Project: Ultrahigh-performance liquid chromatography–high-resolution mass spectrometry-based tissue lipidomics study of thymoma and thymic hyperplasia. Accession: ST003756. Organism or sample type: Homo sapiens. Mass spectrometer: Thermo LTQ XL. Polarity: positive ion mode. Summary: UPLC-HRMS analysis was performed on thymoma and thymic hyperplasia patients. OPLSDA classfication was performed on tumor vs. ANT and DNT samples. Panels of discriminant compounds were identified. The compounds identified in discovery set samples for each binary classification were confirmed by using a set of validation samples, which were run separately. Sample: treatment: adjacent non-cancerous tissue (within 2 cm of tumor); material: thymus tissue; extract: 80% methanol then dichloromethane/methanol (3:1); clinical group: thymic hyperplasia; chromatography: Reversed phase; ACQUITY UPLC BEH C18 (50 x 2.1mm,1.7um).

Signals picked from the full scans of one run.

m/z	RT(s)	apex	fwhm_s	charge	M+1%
338.332	30	2.6e4	12	-	-
527.157	30	2.2e4	5	-	-
167.118	30	1.9e4	6	-	-
243.184	31	7.1e4	4	-	-
169.058	31	6.2e4	4	-	-
440.137	31	6.0e4	6	-	-
221.186	31	5.9e4	4	-	-
232.897	31	5.9e4	4	-	-
132.104	31	5.7e4	8	-	-
152.022	31	4.1e4	4	-	-
204.127	31	4.0e4	6	-	-
154.073	31	3.7e4	6	-	-
160.134	31	3.7e4	5	-	-
199.997	31	3.7e4	4	-	-
217.105	31	3.5e4	5	-	-
226.952	31	3.2e4	6	-	-
192.024	31	3.0e4	5	-	-
406.335	31	2.8e4	5	-	-
216.923	31	2.6e4	4	-	-
273.494	31	2.6e4	19	-	-
233.165	31	2.1e4	5	-	-
234.894	31	1.9e4	4	-	-
207.150	31	1.8e4	8	-	-
585.286	31	1.7e4	4	-	-
226.105	31	1.7e4	4	-	-
269.088	31	1.6e4	7	-	-
241.154	31	1.2e4	5	-	-
329.218	31	1.2e4	5	-	-
104.416	31	1.1e4	5	-	-
185.960	32	9.1e4	5	-	-
184.094	32	7.9e4	4	-	-
497.233	32	6.6e4	5	-	-
163.978	32	5.7e4	5	-	-
191.040	32	5.0e4	4	-	-
117.074	32	5.0e4	8	-	-
200.068	32	4.9e4	4	-	-
205.097	32	4.6e4	6	-	-
170.033	32	4.6e4	4	-	-
403.190	32	4.2e4	5	-	-
154.059	32	4.2e4	6	-	-
176.066	32	4.1e4	4	-	-
136.048	32	3.2e4	4	-	-
204.119	32	3.1e4	8	-	-
233.079	32	2.7e4	9	-	-
135.002	32	2.6e4	7	-	-
246.170	32	2.5e4	7	-	-
256.177	32	2.5e4	8	-	-
164.909	32	2.2e4	5	-	-
121.974	32	1.9e4	6	-	-
440.143	32	1.7e4	7	-	-
262.238	33	8.0e4	8	-	-
242.926	33	6.9e4	5	-	-
146.117	33	5.7e4	11	-	-
273.136	33	4.9e4	3	-	-
162.115	33	3.8e4	7	-	-
207.998	33	3.8e4	6	-	-
207.014	33	3.0e4	5	-	-
116.072	33	2.9e4	6	-	-
422.308	33	2.8e4	7	-	-
199.995	33	1.9e4	6	-	-
196.984	33	1.9e4	4	-	-
210.050	33	1.8e4	5	-	-
188.128	33	1.7e4	10	-	-
201.934	33	1.7e4	6	-	-
195.122	33	1.2e4	5	-	-
239.149	33	1.1e4	6	-	-
190.912	34	1.1e5	5	-	-
114.892	34	5.1e4	4	-	-
437.200	34	4.8e4	10	-	-
409.188	34	3.5e4	9	-	-
570.245	34	2.8e4	4	-	-
232.896	34	2.7e4	6	-	-
248.870	34	2.5e4	4	-	-
130.086	34	2.4e4	15	-	-
124.922	34	1.7e4	10	-	-
199.999	34	4.6e4	16	-	-
130.050	34	4.5e4	7	-	-
258.899	34	3.5e4	7	-	-
266.152	34	3.4e4	5	-	-
197.101	34	2.3e4	10	-	-
200.002	34	2.2e4	8	-	-
287.244	34	1.6e4	14	-	-
108.948	34	1.5e4	4	-	-
185.032	34	1.3e4	6	-	-
290.269	35	1.2e5	11	1	15
100.075	35	8.1e4	11	-	-
198.125	35	6.5e4	8	-	-
228.196	35	6.3e4	6	-	-
133.060	35	6.0e4	11	-	-
682.426	35	4.0e4	5	-	-
205.098	35	3.4e4	9	-	-
334.295	35	2.6e4	9	-	-
854.608	35	2.4e4	4	-	-
467.024	35	2.3e4	7	-	-
682.439	35	1.8e4	4	-	-
428.334	35	1.8e4	7	-	-
166.053	35	1.5e4	9	-	-
241.589	35	1.5e4	5	-	-
504.259	35	1.4e4	4	-	-
384.308	36	9.4e4	6	-	-
283.742	36	7.9e4	15	-	-
318.293	36	6.6e4	6	-	-
841.361	36	4.8e4	6	-	-
773.490	36	4.5e4	6	1	29
426.146	36	3.6e4	7	-	-
546.304	36	3.5e4	9	-	-
530.272	36	3.4e4	8	-	-
715.533	36	3.1e4	6	-	-
799.982	36	2.7e4	11	-	-
318.318	36	2.5e4	7	-	-
318.284	36	2.5e4	5	-	-
851.395	36	2.2e4	7	-	-
105.042	36	2.1e4	10	-	-
432.211	36	2.0e4	8	-	-
444.307	36	2.0e4	7	-	-
576.315	36	2.0e4	7	-	-
829.434	36	1.7e4	6	-	-
113.293	36	1.6e4	9	-	-
454.153	36	1.3e4	5	-	-
274.301	37	9.6e4	6	2	31
274.248	37	9.0e4	7	-	-
770.458	37	7.6e4	6	1	40
274.254	37	7.4e4	7	-	-
444.096	37	6.1e4	6	1	22
274.232	37	5.6e4	5	-	-
274.314	37	5.3e4	8	-	-
199.996	37	4.4e4	7	-	-
394.296	37	3.6e4	7	-	-
376.261	37	3.4e4	7	-	-
768.537	37	3.3e4	5	-	-
870.368	37	3.0e4	5	-	-
671.506	37	2.8e4	4	-	-
400.288	37	2.7e4	4	-	-
754.483	37	2.6e4	6	-	-
465.025	37	2.3e4	7	-	-
108.061	37	1.6e4	6	-	-
675.447	37	1.4e4	10	-	-
198.203	37	1.4e4	7	-	-
198.041	37	1.3e4	11	-	-
400.281	38	8.3e4	7	-	-
828.418	38	6.2e4	6	1	52
376.256	38	5.0e4	4	-	-
391.352	38	4.8e4	6	-	-
275.284	38	4.5e4	11	-	-
846.440	38	4.3e4	6	1	81
660.444	38	4.1e4	6	-	-
406.351	38	3.8e4	8	-	-
460.277	38	3.2e4	11	-	-
312.230	38	2.6e4	9	-	-
771.473	38	2.6e4	9	-	-
453.191	38	2.4e4	8	-	-
846.454	38	1.5e4	7	-	-
488.298	38	1.4e4	7	-	-
1024.778	38	1.4e4	5	-	-
726.445	38	1.2e4	5	-	-
213.075	38	1.1e4	5	-	-
198.122	39	6.6e4	13	-	-
455.180	39	3.2e4	8	-	-
966.322	39	2.4e4	7	-	-
726.431	39	2.0e4	4	-	-
561.315	39	2.0e4	6	-	-
477.378	39	1.8e4	8	-	-
818.406	39	1.6e4	7	-	-
198.205	39	1.5e4	15	-	-
439.199	39	1.4e4	6	-	-
644.450	40	7.0e4	7	1	54
605.498	40	4.2e4	6	1	32
429.479	40	2.8e4	8	-	-
449.347	40	1.8e4	8	-	-
315.536	40	1.6e4	7	-	-
432.271	40	1.6e4	7	-	-
256.253	40	1.5e4	8	-	-
256.256	40	1.2e4	5	-	-
286.310	41	9.8e4	5	-	-
316.285	41	9.2e4	6	-	-
186.222	41	3.5e4	5	-	-
244.264	41	3.0e4	8	-	-
188.176	41	3.0e4	18	-	-
104.071	41	1.6e4	17	-	-
241.583	41	1.6e4	7	-	-
200.237	41	1.6e4	6	-	-
275.215	41	1.5e4	6	-	-
792.480	41	1.3e4	13	-	-
763.989	41	1.2e4	4	-	-
807.522	41	1.2e4	7	-	-
274.323	41	3.4e4	8	-	-
256.264	41	3.2e4	6	-	-
274.229	41	2.3e4	6	-	-
274.319	41	1.9e4	6	-	-
836.504	41	1.8e4	9	-	-
653.426	41	1.6e4	6	-	-
785.504	41	1.5e4	6	-	-
367.237	41	1.3e4	5	-	-
719.465	41	1.2e4	7	-	-
301.178	42	4.7e4	5	-	-
274.249	42	3.9e4	3	-	-
741.476	42	1.5e4	6	-	-
263.222	43	3.1e4	5	-	-
189.160	43	2.3e4	20	-	-
294.243	43	1.8e4	7	-	-
